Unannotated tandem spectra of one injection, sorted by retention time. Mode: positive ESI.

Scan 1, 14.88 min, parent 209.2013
peak_mz: [121.1311,123.1073,124.1631,139.1772,149.0778,151.0829,152.1848,153.1657,163.1778,166.1871,167.0735,182.1973,191.0939,209.2030]
y: [36,35,68,129,342,86,219,90,60,63,230,307,742,999]

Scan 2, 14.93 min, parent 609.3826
peak_mz: [269.2169,309.0215,343.2807,363.2867,380.3108,419.2473,423.3728,437.3009,475.3578,479.1763,497.3505,521.3684,524.2379,533.4501,535.3925,547.1989,549.2084,551.3255,552.4013,553.3252,563.4122,565.1364,566.3820,573.4143,590.4556,591.3457,592.4409,600.9719]
y: [80,89,113,120,75,621,72,91,999,168,107,144,102,97,77,88,551,583,73,343,95,230,76,180,126,746,458,79]

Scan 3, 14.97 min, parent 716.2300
peak_mz: [149.0454,221.0843,223.0642,225.0441,237.0797,266.9992,281.0519,285.0097,299.0628,341.0182,355.0703,359.0292,371.1015,429.0896]
y: [58,60,131,47,505,81,195,126,129,371,999,264,109,275]

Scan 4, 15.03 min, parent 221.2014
peak_mz: [109.1429,113.0838,133.1362,150.1908,162.1115,164.1772,165.1128,175.0993,185.1866,193.1744,203.1738,204.0995,221.1974]
y: [9,16,13,13,8,13,16,31,13,41,209,27,999]

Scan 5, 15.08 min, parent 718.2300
peak_mz: [297.0892,355.1606,357.0504,371.0413,372.1672,373.1773,429.1038,430.0936,431.0862,445.1313,446.0861,447.0730,653.0898,668.5128,669.1858,682.5994,683.2150]
y: [42,65,87,138,50,106,173,121,366,140,107,264,142,231,999,54,440]

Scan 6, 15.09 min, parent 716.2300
peak_mz: [149.0447,223.0642,225.0451,237.0798,267.0004,281.0516,285.0107,297.0822,299.0616,341.0182,355.0703,359.0289,371.1019,429.0891]
y: [60,106,45,520,43,185,111,41,120,412,999,238,159,294]

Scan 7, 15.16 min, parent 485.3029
peak_mz: [123.0424,133.0867,164.9201,167.9805,181.0833,183.0636,188.9835,195.1007,197.0805,200.9586,223.0949,239.1236,243.8881,253.1425,256.2644,265.1095,295.1537,353.1938,381.6597,397.2231,421.0955,425.1775]
y: [580,371,483,238,999,388,233,503,232,218,290,379,243,439,605,276,419,673,286,404,236,513]

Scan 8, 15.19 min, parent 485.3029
peak_mz: [195.1433,253.1442,281.2281,283.1998,295.1556,297.1889,311.2396,325.1401,339.1388,353.1136,355.2037,357.2077,367.1900,381.1439,397.2660,411.1298,425.0768,426.1116,427.2206,439.2610,441.1678,443.2264,449.2297,466.5222,467.3099,468.2439,476.0715,476.7562]
y: [125,129,111,174,155,118,142,143,130,209,201,110,181,139,196,311,725,151,357,227,119,119,135,282,999,543,120,196]

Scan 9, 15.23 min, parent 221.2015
peak_mz: [109.1215,125.1313,147.1572,161.1349,162.1471,163.1488,165.0689,175.1403,193.1952,203.1956,204.1370]
y: [50,61,42,166,58,197,53,332,62,999,141]

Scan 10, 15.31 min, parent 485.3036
peak_mz: [105.0579,123.0419,137.0961,164.9216,181.0845,195.0991,209.0785,223.0950,237.1132,251.1214,253.1389,256.2622,329.1733,330.1829,345.0611,353.1933,354.2125,397.1895,425.1801,426.8526,443.1848,465.4670,474.0410]
y: [260,494,336,548,999,790,384,297,322,331,540,436,387,322,248,740,316,298,468,284,328,336,269]

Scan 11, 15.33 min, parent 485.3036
peak_mz: [223.1278,237.1654,255.1791,295.1952,311.2723,312.9789,335.0421,337.1205,353.2475,355.2402,359.2373,365.2874,367.1830,371.2055,383.2157,397.1879,411.2745,423.2204,425.2128,426.1740,427.2101,439.3262,449.3137,466.7091,467.3620,468.3496,476.1524,476.8824]
y: [148,132,145,170,203,158,136,124,333,264,177,166,113,168,119,349,312,133,774,153,545,111,119,226,999,397,211,140]

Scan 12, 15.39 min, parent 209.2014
peak_mz: [83.0329,100.1376,121.0816,124.1565,135.1034,139.1422,149.0225,151.1153,152.1105,153.0840,166.1653,167.1752,181.1737,191.0675,192.1323]
y: [52,134,61,78,81,271,411,93,317,104,62,311,49,999,190]

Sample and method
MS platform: LTQ Velos ETD
Study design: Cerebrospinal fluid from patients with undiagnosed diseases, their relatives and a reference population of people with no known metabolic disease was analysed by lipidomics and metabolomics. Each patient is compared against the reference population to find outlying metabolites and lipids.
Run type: pooled QC
Method: LC-MS/MS lipidomics, positive mode
Dataset: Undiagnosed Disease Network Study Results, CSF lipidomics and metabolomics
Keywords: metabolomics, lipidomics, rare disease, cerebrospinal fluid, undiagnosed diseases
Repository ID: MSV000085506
